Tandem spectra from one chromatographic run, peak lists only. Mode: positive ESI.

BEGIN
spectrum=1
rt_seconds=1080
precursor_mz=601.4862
#mz	height (%)
164.9858	42
179.0016	100
180.9808	28
194.9966	47
197.0122	27
210.9918	16
213.0079	18
229.0026	14
249.0801	5
267.0910	4
601.4851	59
END

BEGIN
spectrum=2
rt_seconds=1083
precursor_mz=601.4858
#mz	height (%)
164.9856	45
179.0012	100
180.9806	29
182.9955	4
194.9959	51
197.0119	29
210.9914	17
213.0070	17
229.0023	15
249.0788	5
267.0910	4
601.4856	59
END

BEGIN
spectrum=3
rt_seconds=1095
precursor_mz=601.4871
#mz	height (%)
164.9856	50
179.0011	100
180.9807	29
182.9966	4
194.9962	51
197.0118	26
198.9910	7
210.9915	15
213.0070	15
214.9859	7
229.0020	13
249.0796	7
267.0906	3
601.4848	56
END

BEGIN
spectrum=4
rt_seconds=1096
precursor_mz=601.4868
#mz	height (%)
164.9855	45
179.0012	100
180.9805	30
182.9959	4
194.9960	49
197.0120	23
198.9912	8
210.9910	15
213.0066	15
214.9864	7
229.0015	13
249.0794	5
267.0898	4
601.4857	53
END

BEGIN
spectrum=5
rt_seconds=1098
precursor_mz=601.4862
#mz	height (%)
164.9858	44
179.0012	100
180.9808	27
182.9962	3
194.9963	45
197.0118	23
198.9913	8
210.9913	12
213.0065	13
229.0021	12
249.0794	6
267.0916	3
601.4860	56
END

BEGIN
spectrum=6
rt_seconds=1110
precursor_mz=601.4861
#mz	height (%)
164.9858	46
179.0014	100
180.9807	26
182.9962	3
194.9963	50
197.0119	23
198.9916	8
210.9911	13
213.0074	16
214.9862	6
229.0019	12
249.0794	7
267.0910	4
601.4863	56
END

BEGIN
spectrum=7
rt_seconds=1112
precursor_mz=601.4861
#mz	height (%)
164.9856	46
179.0014	100
180.9807	28
194.9963	49
197.0117	22
198.9913	7
210.9912	13
213.0069	14
214.9864	6
229.0023	12
249.0799	7
267.0909	3
601.4861	56
END

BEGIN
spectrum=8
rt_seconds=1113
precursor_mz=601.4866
#mz	height (%)
164.9855	46
179.0011	100
180.9805	30
194.9959	46
197.0114	21
198.9913	8
210.9910	12
213.0070	12
214.9858	6
229.0016	11
249.0793	7
267.0898	4
601.4850	55
END

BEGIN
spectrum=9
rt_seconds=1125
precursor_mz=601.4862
#mz	height (%)
164.9858	46
179.0013	100
180.9809	27
194.9963	48
197.0118	21
198.9910	6
210.9914	12
213.0069	12
214.9861	5
229.0017	9
249.0798	7
267.0902	4
601.4860	52
END

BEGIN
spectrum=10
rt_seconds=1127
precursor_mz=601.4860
#mz	height (%)
164.9857	44
179.0013	100
180.9807	26
194.9961	45
197.0117	19
198.9914	6
210.9916	12
213.0071	12
214.9864	5
229.0017	9
249.0801	7
267.0905	3
601.4855	53
END

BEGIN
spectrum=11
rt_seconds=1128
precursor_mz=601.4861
#mz	height (%)
164.9856	47
179.0012	100
180.9807	27
182.9955	3
194.9961	47
197.0118	20
198.9915	7
210.9908	12
213.0068	10
214.9864	6
229.0017	8
249.0791	7
267.0902	4
601.4850	52
END

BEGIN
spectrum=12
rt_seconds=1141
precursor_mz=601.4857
#mz	height (%)
164.9857	49
179.0014	100
180.9808	27
182.9956	3
194.9961	47
197.0118	19
198.9913	6
210.9913	10
213.0070	10
214.9866	4
229.0021	7
249.0797	8
267.0905	4
601.4858	58
END

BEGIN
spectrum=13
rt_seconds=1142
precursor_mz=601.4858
#mz	height (%)
164.9855	51
165.9857	7
179.0012	100
180.9807	27
194.9961	48
197.0117	19
198.9914	5
210.9910	11
213.0065	10
214.9865	4
229.0016	7
249.0795	8
267.0898	4
601.4853	56
END

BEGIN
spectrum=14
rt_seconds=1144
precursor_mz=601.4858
#mz	height (%)
164.9857	49
165.9860	7
179.0014	100
180.9807	28
182.9953	3
194.9963	47
197.0117	18
198.9914	6
210.9912	11
213.0067	10
214.9865	4
229.0018	7
249.0793	8
267.0907	3
601.4858	57
END

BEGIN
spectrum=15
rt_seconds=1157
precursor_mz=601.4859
#mz	height (%)
164.9858	49
165.9859	8
179.0014	100
180.9808	27
194.9963	46
195.9966	7
197.0120	17
198.9911	5
210.9912	10
213.0068	9
214.9864	3
229.0019	5
249.0796	8
267.0902	3
601.4859	65
END

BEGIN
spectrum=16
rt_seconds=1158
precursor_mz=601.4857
#mz	height (%)
164.9858	50
165.9857	8
179.0015	100
180.9808	27
194.9964	46
195.9966	8
197.0119	18
198.9915	5
210.9915	10
213.0067	8
214.9864	3
229.0017	5
249.0797	8
267.0905	3
601.4860	67
END

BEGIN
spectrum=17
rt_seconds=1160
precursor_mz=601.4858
#mz	height (%)
164.9857	49
165.9856	8
179.0013	100
180.9807	27
194.9963	46
195.9967	7
197.0117	18
198.9912	5
210.9910	10
213.0067	8
214.9865	3
229.0017	6
249.0793	8
267.0901	3
601.4856	63
END

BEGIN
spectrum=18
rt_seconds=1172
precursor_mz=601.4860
#mz	height (%)
164.9859	50
165.9858	8
179.0015	100
180.9809	27
194.9965	46
195.9967	8
197.0119	18
198.9913	5
210.9913	10
213.0068	8
229.0017	5
249.0798	8
267.0901	3
601.4858	68
END

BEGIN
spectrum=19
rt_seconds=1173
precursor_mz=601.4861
#mz	height (%)
164.9855	49
165.9855	8
179.0012	100
180.9807	26
194.9961	46
195.9964	7
197.0116	17
198.9913	4
210.9911	9
213.0066	8
214.9860	3
229.0016	5
249.0794	9
601.4856	72
END

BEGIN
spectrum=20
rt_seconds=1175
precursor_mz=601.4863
#mz	height (%)
164.9858	49
165.9859	8
179.0015	100
180.9810	27
181.9806	4
194.9964	45
195.9967	8
197.0119	17
198.9914	4
210.9915	10
213.0072	8
229.0018	5
249.0799	8
267.0902	3
601.4866	70
END

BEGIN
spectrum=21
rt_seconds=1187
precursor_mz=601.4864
#mz	height (%)
164.9857	50
165.9857	8
179.0013	100
180.9807	27
181.9806	4
194.9962	45
195.9965	8
197.0117	18
198.9914	4
210.9908	10
213.0070	8
229.0015	5
249.0795	9
267.0903	3
601.4858	69
END

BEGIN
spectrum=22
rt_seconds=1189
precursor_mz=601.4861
#mz	height (%)
164.9858	50
165.9859	8
179.0015	100
180.9809	27
194.9964	44
195.9969	8
197.0120	17
198.9911	4
210.9913	10
213.0069	8
229.0017	5
249.0798	9
267.0899	3
601.4861	69
END

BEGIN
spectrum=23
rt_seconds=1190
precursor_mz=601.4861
#mz	height (%)
164.9857	50
165.9858	8
179.0014	100
180.9808	26
181.9807	4
194.9962	45
195.9965	7
197.0117	17
198.9913	4
210.9913	10
213.0068	8
229.0017	5
249.0796	8
267.0902	3
601.4856	69
END

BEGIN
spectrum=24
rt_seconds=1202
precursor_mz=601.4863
#mz	height (%)
164.9858	50
165.9857	8
179.0015	100
180.9807	27
194.9963	46
195.9966	8
197.0118	17
198.9911	4
210.9915	9
213.0067	8
229.0018	5
249.0795	9
267.0906	3
601.4859	69
END

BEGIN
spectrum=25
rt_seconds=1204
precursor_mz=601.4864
#mz	height (%)
164.9858	51
165.9860	8
179.0014	100
180.9808	27
194.9964	46
195.9967	8
197.0117	17
198.9913	4
210.9912	10
213.0066	8
229.0017	5
249.0797	9
263.0952	3
267.0905	3
601.4861	69
END

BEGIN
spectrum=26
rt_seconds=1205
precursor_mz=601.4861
#mz	height (%)
164.9858	51
165.9857	9
179.0014	100
180.9808	27
181.9808	4
194.9964	46
195.9966	8
197.0119	18
198.9909	4
210.9913	10
213.0068	8
229.0020	5
249.0797	9
267.0906	3
601.4859	73
END

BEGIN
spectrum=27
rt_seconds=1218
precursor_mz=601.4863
#mz	height (%)
164.9859	50
165.9861	8
179.0017	100
180.9809	27
181.9812	4
194.9966	44
195.9969	8
197.0121	18
198.9918	4
210.9915	10
213.0072	8
229.0023	5
249.0800	8
267.0904	3
601.4865	67
END

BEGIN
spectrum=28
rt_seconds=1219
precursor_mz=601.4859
#mz	height (%)
164.9857	51
165.9857	9
179.0013	100
180.9806	26
194.9963	46
195.9965	8
197.0118	17
198.9912	4
210.9912	10
213.0064	8
229.0017	5
249.0798	9
267.0901	3
601.4856	73
END

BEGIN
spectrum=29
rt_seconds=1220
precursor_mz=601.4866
#mz	height (%)
164.9857	50
165.9857	8
179.0014	100
180.9806	27
181.9807	4
194.9962	45
195.9965	7
197.0117	17
198.9911	5
210.9910	10
213.0067	9
229.0017	5
249.0794	9
267.0902	3
601.4858	66
END

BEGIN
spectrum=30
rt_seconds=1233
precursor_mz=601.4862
#mz	height (%)
164.9857	51
165.9858	8
179.0014	100
180.9808	27
194.9963	46
195.9968	8
197.0117	18
198.9910	4
210.9913	10
213.0066	8
229.0020	5
249.0795	9
267.0899	3
601.4858	69
END

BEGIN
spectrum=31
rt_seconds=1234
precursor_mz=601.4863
#mz	height (%)
164.9858	50
165.9857	9
179.0015	100
180.9807	28
181.9809	4
194.9964	45
195.9968	8
197.0118	18
198.9911	4
210.9915	10
213.0068	8
229.0019	5
249.0798	9
263.0954	3
267.0902	3
601.4857	71
END

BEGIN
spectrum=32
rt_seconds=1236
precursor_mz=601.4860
#mz	height (%)
164.9858	50
165.9857	8
179.0013	100
180.9807	26
194.9963	45
197.0116	17
198.9912	5
210.9911	10
213.0068	8
229.0018	5
249.0795	8
267.0903	3
601.4855	65
END

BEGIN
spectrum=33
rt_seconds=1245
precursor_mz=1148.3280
#mz	height (%)
73.0469	11
223.0633	20
225.0429	5
281.0505	26
299.0624	21
341.0174	23
355.0701	100
359.0279	25
371.1013	36
429.0879	23
445.1209	9
END

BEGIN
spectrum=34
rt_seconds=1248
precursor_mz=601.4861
#mz	height (%)
164.9858	51
165.9859	8
179.0015	100
180.9808	27
194.9962	45
195.9966	8
197.0117	17
198.9916	4
210.9911	10
213.0066	8
229.0018	5
249.0796	9
267.0903	3
601.4863	71
END

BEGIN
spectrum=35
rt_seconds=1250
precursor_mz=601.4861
#mz	height (%)
164.9858	50
165.9857	8
179.0014	100
180.9808	27
194.9964	45
195.9966	8
197.0118	18
198.9911	5
210.9912	10
213.0068	8
229.0018	5
249.0797	8
267.0904	3
601.4854	66
END

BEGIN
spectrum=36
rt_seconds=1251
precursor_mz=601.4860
#mz	height (%)
164.9857	49
165.9858	8
179.0013	100
180.9807	26
194.9962	44
195.9967	8
197.0118	16
198.9914	4
210.9914	10
213.0069	8
229.0018	5
249.0794	8
267.0906	3
601.4852	76
END

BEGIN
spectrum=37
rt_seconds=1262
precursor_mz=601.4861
#mz	height (%)
164.9857	51
165.9859	8
179.0014	100
180.9809	27
181.9812	4
194.9962	45
195.9967	8
197.0120	18
198.9914	5
210.9912	10
213.0066	8
229.0017	5
249.0795	8
267.0900	3
601.4860	70
END

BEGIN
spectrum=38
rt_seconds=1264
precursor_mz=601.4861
#mz	height (%)
164.9858	50
165.9860	8
179.0014	100
180.9807	27
194.9963	45
195.9965	8
197.0118	17
198.9913	4
210.9912	10
213.0068	8
229.0019	5
249.0798	9
267.0900	3
601.4859	71
END

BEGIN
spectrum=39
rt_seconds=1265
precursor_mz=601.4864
#mz	height (%)
164.9859	50
165.9858	8
179.0015	100
180.9809	28
194.9964	46
195.9969	8
197.0120	18
198.9914	4
210.9914	10
213.0069	8
229.0020	5
249.0798	8
267.0901	3
601.4865	68
END

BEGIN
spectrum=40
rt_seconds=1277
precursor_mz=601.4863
#mz	height (%)
164.9858	51
165.9858	9
179.0015	100
180.9808	27
194.9964	47
195.9965	8
197.0119	18
198.9915	4
210.9911	10
213.0069	8
229.0016	5
249.0797	9
263.0954	3
267.0903	3
601.4858	70
END

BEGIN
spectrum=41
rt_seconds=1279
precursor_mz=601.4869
#mz	height (%)
164.9857	50
165.9858	9
179.0014	100
180.9808	27
181.9808	4
194.9964	46
195.9967	8
197.0119	17
198.9912	4
210.9914	10
213.0068	8
229.0020	5
249.0797	9
267.0904	3
601.4858	65
END

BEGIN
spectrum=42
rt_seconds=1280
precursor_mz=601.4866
#mz	height (%)
164.9858	51
165.9858	8
179.0014	100
180.9807	27
194.9963	47
195.9968	8
197.0118	18
198.9915	4
210.9913	10
213.0067	8
229.0019	5
249.0798	9
263.0952	3
267.0904	3
601.4857	70
END

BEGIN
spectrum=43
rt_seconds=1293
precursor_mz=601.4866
#mz	height (%)
164.9858	49
165.9858	8
179.0015	100
180.9807	27
194.9963	45
195.9967	8
197.0119	18
198.9918	5
210.9912	10
213.0069	8
229.0018	5
249.0797	9
267.0908	3
601.4858	68
END

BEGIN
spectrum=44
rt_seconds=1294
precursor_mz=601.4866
#mz	height (%)
164.9858	49
165.9859	8
179.0014	100
180.9807	27
181.9809	4
194.9963	46
195.9966	7
197.0119	17
198.9914	5
210.9913	9
213.0069	8
229.0018	5
249.0798	8
267.0905	3
601.4859	67
END

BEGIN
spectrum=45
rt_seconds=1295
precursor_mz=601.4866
#mz	height (%)
164.9858	50
165.9862	8
179.0013	100
180.9807	26
194.9963	45
195.9966	8
197.0120	17
198.9913	5
210.9913	9
213.0068	9
229.0020	5
249.0796	8
267.0904	3
601.4857	72
END

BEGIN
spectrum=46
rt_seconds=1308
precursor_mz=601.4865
#mz	height (%)
164.9860	50
165.9861	8
179.0016	100
180.9809	26
194.9966	46
195.9967	8
197.0120	18
198.9916	4
210.9917	10
213.0072	8
229.0022	5
249.0798	8
601.4863	66
END

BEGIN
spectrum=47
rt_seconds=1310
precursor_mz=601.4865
#mz	height (%)
164.9858	50
165.9858	8
179.0016	100
180.9809	27
194.9965	46
195.9967	7
197.0119	18
198.9913	4
210.9913	10
213.0069	8
229.0020	5
249.0799	8
267.0903	3
601.4860	69
END

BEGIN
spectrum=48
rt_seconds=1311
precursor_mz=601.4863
#mz	height (%)
164.9859	50
165.9858	8
179.0015	100
180.9808	27
194.9965	45
195.9968	8
197.0120	17
198.9917	5
210.9913	9
213.0069	8
229.0020	5
249.0798	9
267.0910	3
601.4859	67
END

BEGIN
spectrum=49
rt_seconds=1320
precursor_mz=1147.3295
#mz	height (%)
73.0477	13
223.0645	17
225.0432	5
281.0518	27
285.0120	10
299.0620	21
341.0189	25
355.0704	100
359.0291	26
371.1023	33
429.0892	20
445.1207	11
END

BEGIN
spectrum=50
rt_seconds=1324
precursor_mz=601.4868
#mz	height (%)
164.9859	51
165.9862	9
179.0016	100
180.9811	27
194.9966	47
195.9969	8
197.0121	17
198.9916	5
210.9917	10
213.0070	9
214.9868	3
229.0022	5
249.0800	8
267.0903	3
601.4859	72
END

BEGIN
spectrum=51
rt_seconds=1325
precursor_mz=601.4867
#mz	height (%)
164.9858	50
165.9859	9
179.0014	100
180.9807	27
194.9963	47
195.9970	8
197.0118	18
198.9915	5
210.9911	10
213.0069	8
214.9868	3
229.0018	6
249.0797	9
267.0900	3
601.4854	65
END

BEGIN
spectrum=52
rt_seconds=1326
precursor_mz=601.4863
#mz	height (%)
164.9861	49
165.9862	8
179.0017	100
180.9811	26
194.9967	46
195.9970	8
197.0122	17
198.9915	5
210.9915	10
213.0072	9
214.9864	3
229.0019	5
249.0801	7
267.0909	3
601.4861	71
END

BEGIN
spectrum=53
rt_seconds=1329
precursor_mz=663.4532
#mz	height (%)
327.0783	4
383.1411	22
439.2033	70
495.2658	100
551.3295	13
607.3901	16
663.4523	62
END

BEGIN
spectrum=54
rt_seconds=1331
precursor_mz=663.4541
#mz	height (%)
327.0790	4
383.1410	22
439.2033	71
495.2658	100
551.3287	13
607.3897	16
663.4523	70
END

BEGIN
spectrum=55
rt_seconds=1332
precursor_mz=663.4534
#mz	height (%)
327.0795	4
383.1415	22
439.2042	74
495.2666	100
551.3290	14
607.3908	16
663.4536	67
END

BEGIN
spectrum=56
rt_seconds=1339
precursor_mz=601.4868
#mz	height (%)
164.9858	48
165.9858	8
179.0015	100
180.9808	26
194.9965	47
195.9968	8
197.0120	18
198.9913	5
210.9913	9
213.0069	8
214.9866	3
229.0021	6
249.0796	9
267.0901	3
601.4859	66
END

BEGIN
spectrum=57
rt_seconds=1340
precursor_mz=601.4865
#mz	height (%)
164.9857	49
165.9859	9
179.0014	100
180.9808	28
194.9964	48
195.9968	8
197.0120	18
198.9913	5
210.9912	10
213.0067	9
214.9866	3
229.0018	6
249.0795	9
263.0953	3
267.0903	3
601.4859	64
END

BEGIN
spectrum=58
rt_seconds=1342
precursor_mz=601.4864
#mz	height (%)
164.9859	50
165.9861	8
179.0015	100
180.9809	27
194.9965	47
195.9965	8
197.0121	18
198.9912	5
210.9915	10
213.0070	9
214.9867	3
229.0022	6
249.0800	8
267.0906	3
601.4861	68
END

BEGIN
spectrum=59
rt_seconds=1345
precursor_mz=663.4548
#mz	height (%)
327.0772	4
383.1408	22
439.2027	79
495.2660	100
551.3293	16
607.3889	21
663.4521	87
END

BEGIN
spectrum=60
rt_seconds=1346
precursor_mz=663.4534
#mz	height (%)
327.0805	5
383.1418	24
439.2037	76
495.2663	100
551.3304	12
607.3908	17
663.4522	88
END

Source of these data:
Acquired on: impact II
This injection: run type: blank
Data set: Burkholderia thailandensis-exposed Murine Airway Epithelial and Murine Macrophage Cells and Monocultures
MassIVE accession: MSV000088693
